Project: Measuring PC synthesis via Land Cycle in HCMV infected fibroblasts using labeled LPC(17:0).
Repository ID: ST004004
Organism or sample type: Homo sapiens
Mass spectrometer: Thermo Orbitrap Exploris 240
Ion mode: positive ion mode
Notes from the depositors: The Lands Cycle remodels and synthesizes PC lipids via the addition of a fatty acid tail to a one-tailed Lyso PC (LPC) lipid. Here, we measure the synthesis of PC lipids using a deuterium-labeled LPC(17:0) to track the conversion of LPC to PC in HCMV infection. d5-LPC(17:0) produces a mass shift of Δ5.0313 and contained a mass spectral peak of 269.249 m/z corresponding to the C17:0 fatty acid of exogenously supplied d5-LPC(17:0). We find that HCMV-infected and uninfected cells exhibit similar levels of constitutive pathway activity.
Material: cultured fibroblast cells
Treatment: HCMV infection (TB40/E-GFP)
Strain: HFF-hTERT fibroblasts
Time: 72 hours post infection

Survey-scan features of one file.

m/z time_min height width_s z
864.8002 11.79 3.8e5 6 -
881.6978 11.79 3.0e5 9 1
843.6823 11.79 2.7e5 7 1
878.8178 11.79 1.3e5 6 -
718.5305 11.79 8.1e4 49 -
549.4875 11.79 8.0e4 8 -
1019.8823 11.79 6.3e4 6 -
371.3154 11.79 6.3e4 9 -
949.8940 11.80 5.3e5 12 1
1572.4272 11.80 2.4e5 3 1
947.8733 11.80 2.2e5 11 -
1027.9722 11.80 1.6e5 5 1
1013.9571 11.80 7.0e4 7 -
381.2975 11.80 6.9e4 20 -
912.7947 11.80 6.7e4 13 -
462.2657 11.80 6.6e4 33 -
660.3527 11.80 6.6e4 26 -
926.8515 11.81 3.8e5 7 1
661.5315 11.81 2.0e5 5 1
1268.1275 11.81 1.7e5 3 -
710.6804 11.81 1.6e5 4 -
682.6491 11.81 1.4e5 3 -
488.3370 11.81 7.7e4 8 -
704.5149 11.81 7.0e4 99 -
1048.8320 11.81 6.9e4 10 -
607.4332 11.81 6.6e4 18 -
948.8343 11.83 7.7e4 7 1
695.5730 11.84 7.8e5 5 1
760.6959 11.84 1.9e5 4 1
732.6646 11.84 1.5e5 4 -
856.8095 11.84 1.0e5 8 -
738.5427 11.84 8.5e4 8 -
490.3890 11.84 7.0e4 35 -
948.8786 11.84 6.6e4 5 -
472.2174 11.84 6.2e4 24 -
858.7553 11.85 5.2e5 7 1
902.8158 11.85 3.4e5 12 -
924.8816 11.85 2.0e5 8 -
711.5469 11.85 1.3e5 4 1
665.3081 11.85 8.7e4 18 -
874.7297 11.87 1.2e5 5 1
527.3195 11.87 8.3e4 22 -
429.2401 11.87 6.9e4 10 -
405.2101 11.87 6.6e4 20 -
869.6980 11.88 5.9e5 8 1
1006.8782 11.88 4.7e5 5 1
927.7395 11.88 2.5e5 6 1
992.8626 11.88 1.5e5 4 1
569.3664 11.88 8.6e4 78 -
913.8002 11.88 6.5e4 17 -
880.8319 11.89 2.7e5 4 1
815.7850 11.89 1.8e5 5 -
852.7986 11.89 1.8e5 7 -
964.8306 11.89 7.9e4 6 1
702.5425 11.89 7.7e4 4 -
800.7270 11.91 6.7e5 5 1
815.7090 11.91 5.1e5 4 1
831.6827 11.91 6.9e4 4 -
574.3160 11.91 6.6e4 50 -
721.5886 11.92 6.2e5 5 1
697.5888 11.92 3.2e5 5 1
692.6337 11.92 2.2e5 5 1
776.7273 11.92 2.0e5 4 -
777.7302 11.92 1.8e5 3 -
737.5627 11.92 1.4e5 4 -
758.6798 11.92 1.1e5 3 -
786.7116 11.92 1.1e5 5 1
938.7014 11.92 8.9e4 10 -
893.7470 11.92 7.1e4 5 -
891.7396 11.94 2.8e5 16 -
764.6385 11.94 7.6e4 8 -
441.2977 11.94 7.0e4 156 -
687.5470 11.95 2.6e5 4 1
708.6647 11.95 1.6e5 5 -
762.7117 11.95 1.2e5 5 1
371.3581 11.95 7.8e4 3 -
736.6962 11.96 2.2e5 4 1
1032.8940 11.96 1.6e5 7 1
900.7453 11.96 9.1e4 4 -
953.7560 11.96 8.5e4 7 1
988.9114 11.96 7.1e4 13 -
948.8003 11.98 4.6e5 7 1
846.7551 11.98 3.7e5 7 1
633.5577 11.98 2.9e5 6 1
912.8814 11.98 1.0e5 5 -
878.8155 11.99 5.6e5 6 -
857.6982 11.99 3.5e5 7 1
965.9162 11.99 1.9e5 9 -
892.8320 11.99 1.8e5 6 -
904.8156 11.99 9.1e4 11 -
909.7110 11.99 7.7e4 7 -
883.8472 11.99 7.0e4 5 -
937.6978 11.99 7.0e4 4 -
565.5191 11.99 6.6e4 3 -
895.7136 12.00 6.7e5 8 1
884.7706 12.00 3.8e5 9 -
964.7173 12.00 1.0e5 9 -
947.7270 12.00 1.0e5 10 1
910.7842 12.02 5.4e5 6 1
915.7394 12.02 1.3e5 4 1
